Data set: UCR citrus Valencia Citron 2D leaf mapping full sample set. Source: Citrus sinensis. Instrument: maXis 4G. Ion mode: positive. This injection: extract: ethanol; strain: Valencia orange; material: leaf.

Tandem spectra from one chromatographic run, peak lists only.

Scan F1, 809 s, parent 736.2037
top, >50%:
736.1991
high, 15-50%:
287.0064, 225.0432, 359.0440, 239.0940, 223.0591
mid, 4-15%:
343.0107, 374.0935, 227.0367, 447.1240, 107.9592, 501.5560, 339.0453, 362.0328, 431.0876, 301.0618, 80.9467, 115.0778, 299.0690, 356.0714, 449.1595, 184.9749

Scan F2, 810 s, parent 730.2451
top, >50%:
429.0891, 371.1008, 355.0713, 359.0282, 445.1252
high, 15-50%:
430.0880, 299.0574, 225.0443, 285.0075, 297.0790, 356.0700, 727.5137, 372.1031, 226.0415, 360.0291, 283.0179, 281.0531, 209.0084, 361.0282, 268.9973
mid, 4-15%:
251.0902, 266.9933

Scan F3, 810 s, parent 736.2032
top, >50%:
736.2037
high, 15-50%:
225.0490, 357.0685, 251.0311, 297.0695, 359.0352, 433.0755, 404.7461, 719.2510, 355.0654, 447.1156, 183.0479, 372.1010, 521.1108, 691.4018, 733.1871, 188.9806, 215.9977, 287.9970
mid, 4-15%:
195.0904, 227.0176, 293.1620

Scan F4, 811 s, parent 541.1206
top, >50%:
541.1212
mid, 4-15%:
299.0606, 301.0648, 505.1202, 344.9780, 538.1522
low, <4%:
537.1647, 346.9800, 536.1649, 523.1321, 223.0586, 506.1096, 521.1371, 505.1770, 300.0681, 527.3395, 303.0544, 539.1786, 415.0326, 507.0924, 239.0900, 301.0323

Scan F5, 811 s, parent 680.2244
top, >50%:
225.0450, 299.0614, 680.2273, 223.0600
high, 15-50%:
355.0634, 285.0082, 283.0294, 663.2171, 227.0376, 647.1658, 356.0755, 664.2241, 239.0918, 665.1961, 282.0513, 149.0422, 191.0019, 226.0485, 225.0141, 402.9499, 178.9709, 311.3230

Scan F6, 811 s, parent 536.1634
top, >50%:
299.0602
high, 15-50%:
503.1057, 300.0601, 519.1394, 281.0481, 147.0632, 225.0441, 167.0563
mid, 4-15%:
344.9763, 520.1381, 346.9792, 239.0938, 415.0364, 359.0265, 301.0603, 149.0392, 207.0309, 505.1028, 267.0026, 536.1624, 285.0210, 283.0283

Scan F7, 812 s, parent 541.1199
top, >50%:
541.1186
mid, 4-15%:
301.0560, 299.0574, 505.1073, 149.0437
low, <4%:
300.0643, 506.1026, 521.1249, 302.0562, 538.1775, 418.0388, 167.0607, 283.0422, 523.1390, 507.0918, 416.0473, 522.1495, 299.2990, 250.0049, 266.9934, 417.0256, 101.0819

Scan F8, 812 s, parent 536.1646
top, >50%:
299.0613
high, 15-50%:
149.0436, 300.0618, 281.0489, 503.1083, 344.9753, 225.0444, 167.0560, 283.0299, 504.1105, 536.1661, 416.0371
mid, 4-15%:
519.1364, 415.0378, 239.0947, 505.0958, 147.0632, 326.9652, 520.1406, 301.0636, 282.0514, 285.0294

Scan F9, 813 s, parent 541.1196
top, >50%:
541.1193
mid, 4-15%:
301.0532, 505.1070, 299.0636, 300.0581, 506.1065, 283.0516
low, <4%:
417.0347, 302.0563, 508.1057, 147.0473, 151.0396, 149.0471, 223.0564, 227.0355, 240.0947, 250.8129, 342.0280, 359.9277, 415.0253, 522.1281, 538.1575

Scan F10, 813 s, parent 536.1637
top, >50%:
299.0603
high, 15-50%:
503.1027, 149.0439, 415.0341, 167.0512, 504.1169, 225.0424, 281.0513, 519.1326, 283.0323, 417.0400, 521.1309, 300.0663, 147.0626, 416.0450, 344.9796, 239.0963
mid, 4-15%:
285.0233, 345.9870, 267.0009, 301.0552, 536.1660

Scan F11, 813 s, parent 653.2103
top, >50%:
653.2071
mid, 4-15%:
651.2025, 223.0670, 225.0389, 168.0387, 301.0522, 125.0598, 491.0619, 300.0653, 399.3254, 226.0467, 490.9219, 631.4111, 227.0308, 248.9786, 650.2536, 650.2964, 358.0646, 195.0191
low, <4%:
503.1307, 162.9089, 313.9324

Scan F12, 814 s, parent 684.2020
top, >50%:
429.0854, 359.0255, 225.0403, 684.2026, 355.0690
high, 15-50%:
430.0877, 239.0963, 299.0506, 361.0258, 149.0440, 356.0779, 223.0638, 268.9933, 209.0114, 147.0659, 344.9745, 281.0479
mid, 4-15%:
227.0289, 431.1009, 266.9995, 400.9970, 415.0337

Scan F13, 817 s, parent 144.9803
top, >50%:
121.9642
high, 15-50%:
144.9818, 131.9605
mid, 4-15%:
123.9613
low, <4%:
133.9583

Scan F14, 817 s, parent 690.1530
top, >50%:
687.1992, 431.0890, 225.0419, 432.0876
high, 15-50%:
430.0878, 690.1597, 688.2017, 361.0244, 167.0535, 362.0285, 357.0646, 360.0261, 356.0714, 287.0060, 239.0929, 241.0893, 149.0430, 240.0993, 433.0812, 301.0611, 359.0305, 299.0597

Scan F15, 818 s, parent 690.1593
top, >50%:
225.0429, 687.2017, 431.0868, 432.0809, 690.1575, 361.0216, 688.2010, 357.0654, 227.0370
high, 15-50%:
358.0705, 343.0066, 241.0896, 356.0686, 359.0285, 287.0063, 221.0822, 430.0930, 239.0927, 285.0117, 355.0717, 226.0420, 300.0629

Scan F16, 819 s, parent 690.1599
top, >50%:
687.2005, 431.0865, 361.0275, 432.0881, 690.1609, 362.0269, 225.0396
high, 15-50%:
301.0598, 359.0277, 358.0652, 287.0097, 360.0291, 357.0696, 688.1976, 429.0822, 167.0548, 356.0734, 227.0394, 149.0436, 285.0091, 355.0723, 239.0968

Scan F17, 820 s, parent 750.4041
top, >50%:
709.3795
high, 15-50%:
710.3824, 711.3864, 693.3484, 695.3420
mid, 4-15%:
694.3511, 471.1527, 712.3831, 331.1428, 490.2015, 387.2123, 287.1106, 693.4025, 273.0726, 713.3937, 237.0355, 191.1668, 319.0605, 696.3446, 265.1926, 443.3021
low, <4%:
710.0773

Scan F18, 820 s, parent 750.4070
top, >50%:
709.3818, 711.3801
high, 15-50%:
710.3792, 693.3528, 712.3800
mid, 4-15%:
471.1570, 694.3515, 387.2094, 696.3505, 694.3011, 695.3550, 713.3940, 488.1886, 317.0349, 297.1046, 564.7519, 271.0945, 214.1552, 255.1113
low, <4%:
653.3245, 189.0511, 191.1358

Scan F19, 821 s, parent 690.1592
top, >50%:
687.1989, 361.0258, 431.0888, 239.0942
high, 15-50%:
357.0629, 241.0893, 356.0669, 362.0247, 688.1960, 300.0598, 432.0854, 355.0703, 430.0849, 207.0327, 225.0362, 360.0338, 286.0049, 285.0039, 240.0950, 686.1982, 150.0485, 359.0257

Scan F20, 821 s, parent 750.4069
top, >50%:
709.3812, 711.3794
high, 15-50%:
710.3868, 712.3788
mid, 4-15%:
693.3502, 219.0894, 694.3542, 331.1417, 713.3740
low, <4%:
333.0653, 387.2116, 521.2204, 693.2977, 695.3469, 489.1833, 220.0930, 271.0722

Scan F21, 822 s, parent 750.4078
top, >50%:
709.3815
high, 15-50%:
711.3802, 710.3843, 712.3842
mid, 4-15%:
693.3517, 713.3874, 387.2044, 694.3512
low, <4%:
487.1798, 219.0921, 331.1425, 333.0726, 695.3431, 471.1445, 696.3708, 488.1790, 409.2248, 299.0227, 653.3056

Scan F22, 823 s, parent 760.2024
top, >50%:
299.0646
high, 15-50%:
760.2004, 225.0439, 355.0719, 757.0301, 281.0481, 223.0642, 756.5397, 285.0081, 371.1024, 445.1224, 266.9890, 357.0768
mid, 4-15%:
267.9917, 372.0948, 373.1017, 226.0425, 283.0266, 191.0009, 283.0554, 297.0806, 227.0421

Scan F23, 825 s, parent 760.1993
top, >50%:
299.0608, 223.0608, 371.1015, 355.0671, 760.2007, 225.0423
high, 15-50%:
297.0813, 285.0068, 429.0973, 372.0967, 356.0647, 445.1127, 224.0616, 281.0478, 374.0936, 359.0299, 447.1010, 300.0612, 226.0486, 225.0717, 301.0552, 283.0277

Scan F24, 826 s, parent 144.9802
top, >50%:
121.9639
high, 15-50%:
144.9804, 131.9608
mid, 4-15%:
123.9630
low, <4%:
133.9589

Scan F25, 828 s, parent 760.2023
top, >50%:
371.1012, 299.0634, 223.0640, 355.0664
high, 15-50%:
372.1015, 225.0413, 760.2076, 591.4946, 359.0308, 281.0540, 207.0325, 373.0952, 226.0426, 356.0724, 297.0779, 266.9978, 285.0070, 445.1201
mid, 4-15%:
209.0116, 429.0893, 758.2458, 431.0807

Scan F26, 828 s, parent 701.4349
top, >50%:
645.3684
high, 15-50%:
371.1014, 646.3771, 299.0644, 225.0455, 285.0064
mid, 4-15%:
372.0935, 356.0645, 373.0990, 297.0864, 429.0895, 445.1203, 359.0256, 357.0644, 355.0651, 647.3787, 300.0821, 223.0645, 286.9989, 109.0990, 267.9883, 360.0331

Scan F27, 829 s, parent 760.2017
top, >50%:
371.1017, 299.0607, 223.0623
high, 15-50%:
355.0691, 760.1970, 225.0426, 372.1033, 281.0511, 297.0810, 285.0099, 429.0915, 356.0680, 359.0293, 300.0614
mid, 4-15%:
445.1220, 266.9976, 373.0919, 226.0446, 207.0311, 224.0667, 301.0599, 283.0318

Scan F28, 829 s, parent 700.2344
top, >50%:
645.3712, 225.0434
high, 15-50%:
355.0683, 646.3750, 371.0977, 285.0085, 299.0609, 445.1155, 281.0507, 297.0839
mid, 4-15%:
223.0576, 265.0176, 149.0456, 283.0323, 455.2042, 357.0738, 372.0980, 373.1013, 447.1163, 224.0744, 226.0475, 229.0146

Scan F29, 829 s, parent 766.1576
top, >50%:
766.1586
high, 15-50%:
225.0419, 357.0656, 223.0620, 301.0626, 300.0606, 355.0687, 372.0966, 763.2008, 374.1067, 227.0422
mid, 4-15%:
373.1004, 356.0748, 226.0491, 285.0101, 299.0577, 371.1052, 224.0574, 207.0306, 431.0896, 361.0197, 286.0042

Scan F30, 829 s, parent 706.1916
top, >50%:
706.1935, 646.3698
high, 15-50%:
647.3724, 225.0425, 300.0625, 356.0652, 645.3796, 286.0232, 209.0311, 268.9867, 227.0392
mid, 4-15%:
285.0160, 266.9958, 299.0691, 430.0832, 149.0461, 357.0665, 429.0846, 224.0822, 283.0452, 290.0052, 647.1232

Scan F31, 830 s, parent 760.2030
top, >50%:
371.1029, 299.0603, 225.0440
high, 15-50%:
223.0633, 285.0119, 355.0670, 760.2029, 372.1050, 445.1191, 429.0820, 356.0687, 283.0314, 373.0933, 297.0835, 300.0567, 226.0438, 286.0083, 267.0016, 357.0674
mid, 4-15%:
359.0278, 207.0363, 248.9895

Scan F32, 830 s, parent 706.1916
top, >50%:
706.1917
high, 15-50%:
646.3744, 357.0662, 225.0451, 301.0619, 374.1019, 299.0658, 647.3705, 373.1023
mid, 4-15%:
283.0330, 287.0024, 372.1094, 355.0702, 207.0301, 359.0365, 297.0790, 371.0875, 432.0885, 149.0427, 356.0662, 281.0518, 285.0074

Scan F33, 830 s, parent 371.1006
top, >50%:
355.0681, 285.0078
high, 15-50%:
286.0084, 356.0695, 266.9999, 371.1051, 268.9918
mid, 4-15%:
282.0494, 300.0601, 183.9667, 267.9949, 369.2545, 303.0515, 342.9939, 147.0648, 299.0581, 151.0246, 279.9938, 292.9683, 353.9702, 241.9481, 269.9777

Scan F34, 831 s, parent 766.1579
top, >50%:
766.1564
high, 15-50%:
225.0446, 706.1852, 225.0631, 223.0626, 705.1889, 356.0671, 357.0614, 707.1818
mid, 4-15%:
373.0991, 299.0625, 301.0620, 287.0229, 763.1984, 447.1155, 300.0622, 359.0291, 285.0284, 371.1008, 226.0425, 288.0141, 302.0621

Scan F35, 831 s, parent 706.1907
top, >50%:
706.1899
high, 15-50%:
357.0647
mid, 4-15%:
373.0997, 299.0598, 225.0458, 356.0701, 646.3674, 372.1042, 300.0648, 301.0522, 361.0229, 223.0637, 355.0727, 448.1084, 285.0025, 302.0633, 446.1241, 374.0994, 447.1164, 358.0654, 286.0089, 268.9919

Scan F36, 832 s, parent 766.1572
top, >50%:
766.1573
high, 15-50%:
371.0978, 300.0639, 359.0255, 372.1016, 373.0966, 299.0589, 374.0952, 356.0706, 225.0406, 223.0626, 209.0203, 446.1203, 357.0698, 301.0531, 226.0438, 281.0515
mid, 4-15%:
224.0643, 355.0593, 705.1924, 211.0175, 239.0946

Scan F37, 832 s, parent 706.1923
top, >50%:
706.1901
mid, 4-15%:
373.0957, 371.1015, 372.1030, 448.1152, 225.0409, 357.0613, 356.0721, 374.1059, 223.0573, 301.0624, 297.0832, 646.3674, 302.0569, 299.0588, 300.0688, 224.0604, 375.1002, 447.1179, 355.0515
low, <4%:
702.4371, 225.0676

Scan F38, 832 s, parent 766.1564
top, >50%:
766.1571
high, 15-50%:
299.0615, 225.0440, 226.0440, 373.1020, 223.0645, 357.0659
mid, 4-15%:
300.0655, 355.0610, 581.6287, 431.0928, 227.0332, 362.0354, 356.0712, 91.0581, 268.9912, 285.0033, 267.9962, 705.1912, 301.0577, 341.0394, 429.0697

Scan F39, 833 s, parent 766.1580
top, >50%:
766.1597
high, 15-50%:
372.1014, 371.1019, 373.1028, 225.0444
mid, 4-15%:
224.0636, 374.0984, 301.0685, 287.0054, 762.2036, 223.0581, 297.0824, 356.0632, 300.0586, 763.1994, 375.0811, 355.0681, 209.0069, 299.0635, 285.0127, 286.0088, 357.0626

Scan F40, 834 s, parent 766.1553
top, >50%:
766.1567
high, 15-50%:
225.0420, 356.0652
mid, 4-15%:
371.0969, 372.0973, 373.0915, 374.0896, 301.0540, 299.0601, 357.0653, 358.0682, 300.0587, 763.2003, 374.1118, 429.0868, 223.0680, 283.0476, 285.0076, 282.0489, 302.0644, 227.0346, 287.0098

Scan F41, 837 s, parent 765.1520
top, >50%:
765.1508
high, 15-50%:
299.0632, 373.1003, 223.0653, 226.0432, 356.0684, 371.0994, 300.0615, 282.0545, 227.0399, 285.0051
mid, 4-15%:
225.0416, 357.0734, 374.0937, 286.0150, 297.0773, 298.0801, 195.0109, 301.0551, 207.0168, 355.0928, 761.5331

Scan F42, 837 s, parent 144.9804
top, >50%:
121.9645
high, 15-50%:
144.9803, 131.9613
mid, 4-15%:
123.9628
low, <4%:
103.9558

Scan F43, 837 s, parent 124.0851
top, >50%:
124.0853
low, <4%:
84.0516, 82.0630

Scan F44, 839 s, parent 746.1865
top, >50%:
746.1829
high, 15-50%:
743.2469, 225.0382
mid, 4-15%:
355.0617, 709.1641, 361.0196, 373.0760, 227.0367, 742.2673, 299.0968, 223.0659, 711.1631, 710.1725, 175.1039, 430.0762, 559.0734, 91.0518, 273.6946, 300.0638, 726.2633, 225.0675, 357.0822

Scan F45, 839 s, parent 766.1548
top, >50%:
766.1481
high, 15-50%:
301.0553, 355.0841, 266.9870, 357.0656, 143.0856, 447.3879, 400.9922, 159.0672, 356.0607, 225.0424, 229.1064, 448.1189, 745.4797, 254.9701, 282.0437, 417.0316, 762.1521, 285.0042, 286.0212, 298.0766, 149.0440

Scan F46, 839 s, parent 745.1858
top, >50%:
745.1886
high, 15-50%:
299.0589, 225.0371, 741.2432, 358.0770, 273.1854
mid, 4-15%:
357.0654, 359.0134, 124.0520, 206.0225, 227.0332, 300.0712, 344.9727, 373.1221, 488.7194, 701.0483, 147.0829, 223.0655, 742.2391, 209.0339, 301.0570, 725.0900

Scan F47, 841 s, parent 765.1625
top, >50%:
765.1594
high, 15-50%:
299.0622, 371.1065, 301.0619
mid, 4-15%:
225.0447, 223.0615, 355.0707, 357.0683, 107.0190, 224.0742, 429.0831, 226.0375, 227.0378, 362.0276, 430.0558, 356.0703, 738.0042, 173.1527, 269.9869, 431.0757, 761.5975, 763.3422

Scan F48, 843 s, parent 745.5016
top, >50%:
745.5026
mid, 4-15%:
299.0637, 743.2528, 742.5609
low, <4%:
317.8753, 570.8013, 741.3387, 102.1030, 290.0244, 223.0570, 574.9205, 648.4257, 675.3870, 402.0709, 410.3722, 408.9160, 433.0658, 674.9045, 172.0951, 409.0125, 325.1471, 372.8354

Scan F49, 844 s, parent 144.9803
top, >50%:
121.9646
high, 15-50%:
131.9592, 144.9798
mid, 4-15%:
123.9627
low, <4%:
133.9601

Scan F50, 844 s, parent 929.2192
top, >50%:
929.2187
high, 15-50%:
371.0972, 355.0674, 372.1021
mid, 4-15%:
299.0627, 373.0959, 356.0660, 359.0288, 225.0427, 357.0637, 445.1093, 285.0066, 446.1172, 430.0943, 447.1145, 429.0828, 374.0915, 266.9965, 223.0605, 361.0281, 504.1039, 431.0840

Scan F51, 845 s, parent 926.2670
top, >50%:
355.0669, 371.0990, 299.0565
high, 15-50%:
359.0268, 225.0401, 445.1196, 356.0660, 285.0057, 921.9940, 429.0871, 446.1131, 372.1031, 281.0500, 266.9980, 373.0949, 430.0940, 361.0276, 223.0615
mid, 4-15%:
267.9989, 360.0278, 149.0425, 301.0590

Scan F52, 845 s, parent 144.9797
top, >50%:
121.9644
high, 15-50%:
144.9802, 131.9592
mid, 4-15%:
123.9625

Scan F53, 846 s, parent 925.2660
top, >50%:
922.0029, 371.1009, 355.0649, 299.0593
high, 15-50%:
359.0244, 429.0771, 225.0426, 223.0675, 356.0679, 677.9670, 923.0089, 372.0969, 341.0195, 167.0567, 229.9164, 445.1210, 357.0681, 360.0293, 283.0380, 285.0280
mid, 4-15%:
284.9994, 268.9804

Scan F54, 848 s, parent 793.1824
top, >50%:
793.1812
mid, 4-15%:
300.0530, 789.5930, 791.1841, 211.0447, 359.0227, 301.0656, 505.1042, 429.0805, 147.0618, 225.0375, 168.0507, 282.0465, 283.0565, 463.2322, 207.0327, 299.0535, 431.0828, 791.2743
low, <4%:
766.1754, 298.6904, 364.9258

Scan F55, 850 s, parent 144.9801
top, >50%:
121.9639
high, 15-50%:
144.9796, 131.9588
mid, 4-15%:
123.9629

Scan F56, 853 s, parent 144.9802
top, >50%:
121.9643
high, 15-50%:
144.9799, 131.9589
mid, 4-15%:
123.9635
low, <4%:
122.9696

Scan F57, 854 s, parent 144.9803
top, >50%:
121.9640
high, 15-50%:
144.9809, 131.9598
mid, 4-15%:
123.9624
low, <4%:
103.9561

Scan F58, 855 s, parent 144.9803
top, >50%:
121.9643
high, 15-50%:
144.9792, 131.9602
mid, 4-15%:
123.9636

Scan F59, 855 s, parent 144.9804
top, >50%:
121.9642
high, 15-50%:
144.9804, 131.9596
mid, 4-15%:
123.9613
low, <4%:
122.9679

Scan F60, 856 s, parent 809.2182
top, >50%:
809.2220
high, 15-50%:
285.0155, 372.1017, 505.0886, 301.0568, 295.8939, 226.0411, 559.5297
mid, 4-15%:
342.0132, 521.1375, 445.1191, 647.2476, 281.0471, 514.7111, 143.0795, 561.8111, 233.9697, 282.9357, 382.8617, 433.1886, 629.0432, 287.0096

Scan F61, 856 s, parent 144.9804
top, >50%:
121.9641
high, 15-50%:
144.9805, 131.9604
mid, 4-15%:
123.9617
low, <4%:
133.9618

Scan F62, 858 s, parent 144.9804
top, >50%:
121.9643
high, 15-50%:
144.9809
mid, 4-15%:
131.9586, 123.9636

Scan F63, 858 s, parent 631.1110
top, >50%:
631.1125
high, 15-50%:
559.5195
mid, 4-15%:
215.9768, 359.8742, 355.0719, 356.0683, 554.2812, 431.8460, 406.9481, 210.9272, 299.0606, 392.1512, 253.9274, 331.9162, 453.9279, 190.8916, 628.5839, 174.0003, 613.7428, 293.9237, 505.1121, 504.4392
